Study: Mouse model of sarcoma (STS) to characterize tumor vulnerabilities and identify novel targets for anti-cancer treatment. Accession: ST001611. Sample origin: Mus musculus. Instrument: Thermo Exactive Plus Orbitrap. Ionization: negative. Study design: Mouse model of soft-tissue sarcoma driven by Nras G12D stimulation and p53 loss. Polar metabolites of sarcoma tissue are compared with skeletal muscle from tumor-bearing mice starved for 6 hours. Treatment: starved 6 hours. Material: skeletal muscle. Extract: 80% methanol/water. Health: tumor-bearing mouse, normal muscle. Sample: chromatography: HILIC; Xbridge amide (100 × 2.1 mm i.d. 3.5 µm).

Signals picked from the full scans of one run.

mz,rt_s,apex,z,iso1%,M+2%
246.063,552,2.5e4,-,-,-
221.031,552,2.5e4,-,-,-
330.871,552,2.0e4,-,-,-
238.859,553,1.3e5,-,-,-
116.960,553,1.1e5,-,-,-
230.914,553,1.0e5,-,-,-
296.883,553,1.0e5,-,-,-
336.837,553,9.7e4,-,-,-
216.135,553,8.1e4,-,-,-
292.828,553,7.8e4,-,-,-
370.947,553,7.6e4,-,-,-
390.805,553,6.6e4,-,-,-
338.989,553,5.2e4,-,-,-
216.994,553,4.9e4,-,-,-
288.869,553,4.7e4,-,-,-
256.938,553,4.4e4,-,-,-
256.992,553,3.9e4,-,-,-
220.996,553,3.4e4,-,-,-
286.880,553,3.4e4,-,-,-
271.105,553,3.1e4,-,-,-
132.982,553,3.0e4,-,-,-
532.771,553,2.9e4,-,-,-
434.796,553,2.7e4,-,-,-
370.815,553,2.4e4,-,-,-
260.026,553,2.3e4,-,-,-
284.268,553,2.2e4,-,-,-
274.913,553,1.9e4,-,-,-
474.884,554,3.2e5,-,-,-
490.915,554,2.7e5,-,-,-
134.047,554,2.6e5,-,-,-
220.887,554,2.5e5,-,-,-
159.015,554,1.9e5,1,13,-
432.873,554,1.9e5,-,-,-
318.865,554,1.8e5,-,-,-
378.905,554,1.5e5,-,-,-
394.936,554,1.4e5,-,-,-
416.842,554,1.1e5,-,-,-
530.849,554,1.0e5,-,-,-
476.882,554,8.9e4,-,-,-
628.829,554,6.8e4,-,-,-
434.870,554,6.6e4,-,-,-
514.818,554,6.2e4,-,-,-
532.847,554,5.5e4,-,-,-
150.947,554,5.4e4,-,-,-
187.010,554,2.3e4,-,-,-
215.010,554,2.1e4,-,-,-
474.941,555,3.1e5,-,-,-
204.913,555,2.1e5,-,-,-
280.927,555,2.0e5,-,-,-
314.906,555,1.8e5,-,-,-
216.929,555,1.0e5,-,-,-
296.959,555,8.3e4,-,-,-
264.914,555,6.0e4,-,-,-
202.987,555,3.1e4,-,-,-
172.958,555,3.0e4,-,-,-
298.932,557,2.9e5,-,-,-
119.017,557,2.9e5,-,-,-
540.912,557,2.7e5,-,-,-
236.065,557,2.6e5,-,-,-
482.928,557,2.4e5,-,-,-
400.925,557,2.4e5,-,-,-
622.918,557,2.4e5,-,-,-
556.945,557,1.3e5,-,-,-
378.962,557,1.3e5,-,-,-
662.910,557,1.1e5,-,-,-
460.964,557,9.8e4,-,-,-
330.943,557,9.1e4,-,-,-
412.946,557,9.0e4,-,-,-
248.940,557,8.5e4,-,-,-
142.996,557,8.4e4,-,-,-
728.883,557,8.4e4,-,-,-
720.897,557,6.6e4,-,-,-
572.919,557,6.0e4,-,-,-
356.965,557,5.2e4,-,-,-
224.978,557,4.9e4,-,-,-
265.075,557,3.2e4,-,-,-
688.949,558,2.7e5,1,20,-
540.969,558,2.6e5,-,-,-
564.932,558,2.5e5,-,-,-
388.985,558,2.4e5,-,-,-
646.936,558,1.9e5,-,-,-
380.935,558,1.6e5,-,-,-
728.940,558,1.6e5,-,-,-
306.982,558,1.4e5,-,-,-
630.906,558,1.3e5,-,-,-
704.923,558,1.2e5,-,-,-
346.974,558,9.9e4,-,-,-
712.910,558,8.7e4,-,-,-
794.914,558,8.6e4,-,-,-
128.005,558,7.9e4,-,-,-
648.930,558,6.7e4,-,-,-
730.936,558,5.6e4,-,-,-
544.940,558,5.3e4,-,-,-
369.022,558,5.2e4,-,-,-
622.974,558,4.9e4,-,-,-
318.069,558,4.7e4,-,-,-
842.894,558,4.4e4,-,-,-
664.986,559,3.3e5,-,-,-
836.984,559,3.1e5,1,16,-
770.953,559,2.2e5,-,-,-
